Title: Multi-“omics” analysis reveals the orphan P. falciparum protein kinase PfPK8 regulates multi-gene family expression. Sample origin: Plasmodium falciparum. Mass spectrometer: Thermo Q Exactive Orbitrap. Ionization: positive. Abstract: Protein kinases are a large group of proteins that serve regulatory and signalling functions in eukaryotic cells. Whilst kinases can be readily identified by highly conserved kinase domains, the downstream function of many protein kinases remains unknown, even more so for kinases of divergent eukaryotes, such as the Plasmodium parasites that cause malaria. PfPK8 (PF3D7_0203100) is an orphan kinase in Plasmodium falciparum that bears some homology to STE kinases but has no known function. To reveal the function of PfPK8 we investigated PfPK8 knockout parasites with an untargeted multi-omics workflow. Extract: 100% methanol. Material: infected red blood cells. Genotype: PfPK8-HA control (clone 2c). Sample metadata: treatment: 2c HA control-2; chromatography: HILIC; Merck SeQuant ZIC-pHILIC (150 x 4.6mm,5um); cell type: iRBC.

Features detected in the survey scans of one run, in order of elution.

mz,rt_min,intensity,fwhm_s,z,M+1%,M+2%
340.303,9.38,4.8e5,7,-,-,-
652.333,9.38,3.5e5,16,-,-,-
132.065,9.38,1.2e5,12,-,-,-
331.756,9.41,3.3e5,7,-,-,-
260.148,9.41,3.1e5,15,-,-,-
130.966,9.41,1.5e5,8,-,-,-
343.176,9.41,1.5e5,14,-,-,-
477.111,9.42,1.1e6,11,-,-,-
964.390,9.42,4.2e5,12,-,-,-
169.086,9.42,3.5e5,7,-,-,-
241.129,9.42,2.5e5,12,-,-,-
414.234,9.44,7.9e5,22,-,-,-
219.097,9.45,4.8e5,10,-,-,-
88.075,9.47,4.8e5,16,-,-,-
239.195,9.48,9.1e5,13,-,-,-
1073.451,9.48,7.4e5,9,-,-,-
240.082,9.48,6.4e5,6,-,-,-
1193.501,9.48,3.7e5,28,-,-,-
787.667,9.48,3.6e5,8,-,-,-
239.052,9.50,5.6e5,5,-,-,-
341.764,9.52,9.0e5,11,-,-,-
239.208,9.52,7.5e5,25,-,-,-
225.098,9.52,5.6e5,15,-,-,-
161.096,9.52,5.2e5,5,-,-,-
476.929,9.52,2.4e5,9,-,-,-
299.713,9.53,3.8e5,11,-,-,-
845.343,9.53,3.4e5,17,-,-,-
469.338,9.55,3.9e5,24,-,-,-
137.046,9.55,2.1e5,9,-,-,-
248.150,9.55,1.6e5,6,-,-,-
719.300,9.56,4.6e5,35,-,-,-
1192.998,9.58,4.5e5,9,-,-,-
116.070,9.61,1.7e5,6,-,-,-
835.852,9.63,7.6e5,25,-,-,-
136.061,9.63,7.4e5,9,-,-,-
279.159,9.63,2.5e5,17,-,-,-
113.107,9.63,2.2e5,25,-,-,-
101.071,9.64,2.1e5,7,-,-,-
599.401,9.66,2.4e5,16,-,-,-
1113.132,9.67,7.0e5,7,-,-,-
1192.163,9.67,3.7e5,12,-,-,-
1191.499,9.69,1.3e6,29,-,-,-
235.689,9.69,8.2e5,8,-,-,-
477.092,9.69,7.0e5,16,-,-,-
1033.436,9.69,6.4e5,7,-,-,-
217.108,9.69,4.6e5,10,-,-,-
340.303,9.69,4.1e5,6,-,-,-
105.930,9.69,1.4e5,9,-,-,-
413.289,9.71,7.3e5,12,-,-,-
581.296,9.72,1.1e6,17,-,-,-
1112.800,9.72,5.8e5,13,-,-,-
105.933,9.72,3.4e5,29,-,-,-
1192.000,9.74,7.5e5,7,-,-,-
88.075,9.75,5.9e5,12,-,-,-
1113.468,9.75,5.2e5,5,-,-,-
1191.835,9.75,5.2e5,17,-,-,-
150.112,9.75,4.7e5,16,-,-,-
241.129,9.75,3.4e5,8,-,-,-
221.095,9.75,2.6e5,41,-,-,-
248.150,9.75,2.0e5,9,-,-,-
582.298,9.77,1.7e5,11,-,-,-
242.114,9.78,4.8e5,8,-,-,-
476.923,9.78,3.0e5,15,-,-,-
374.236,9.80,7.3e5,19,-,-,-
402.267,9.80,4.9e5,16,-,-,-
476.936,9.81,4.3e5,8,-,-,-
239.044,9.83,5.4e5,12,-,-,-
239.173,9.83,2.9e5,10,-,-,-
243.105,9.84,2.3e5,6,-,-,-
356.255,9.86,5.3e5,9,-,-,-
343.176,9.86,2.1e5,7,-,-,-
477.110,9.88,9.4e5,9,-,-,-
88.075,9.88,5.1e5,9,-,-,-
161.096,9.88,3.9e5,13,-,-,-
955.904,9.88,2.3e5,7,-,-,-
177.090,9.88,1.5e5,4,-,-,-
1073.452,9.89,1.2e6,18,-,-,-
284.330,9.89,2.0e5,11,-,-,-
964.893,9.91,2.3e5,6,-,-,-
250.188,9.91,2.1e5,9,-,-,-
956.403,9.92,6.7e5,16,-,-,-
1113.464,9.92,4.7e5,6,-,-,-
762.598,9.92,4.6e5,4,-,-,-
216.159,9.92,4.2e5,18,-,-,-
268.191,9.94,7.3e5,33,-,-,-
685.800,9.94,6.0e5,6,-,-,-
319.140,9.94,4.4e5,4,-,-,-
805.349,9.96,5.3e5,9,-,-,-
412.797,9.96,4.5e5,9,-,-,-
1193.497,9.96,4.2e5,7,-,-,-
312.265,9.97,2.2e5,7,-,-,-
258.279,9.99,1.2e6,48,-,-,-
753.257,9.99,7.1e5,13,-,-,-
277.062,9.99,6.9e5,28,-,-,-
739.284,9.99,6.1e5,12,-,-,-
923.899,9.99,4.9e5,18,-,-,-
657.297,9.99,4.6e5,13,-,-,-
419.204,10.00,4.9e5,8,-,-,-
893.393,10.00,4.7e5,9,-,-,-
299.712,10.00,2.6e5,18,-,-,-
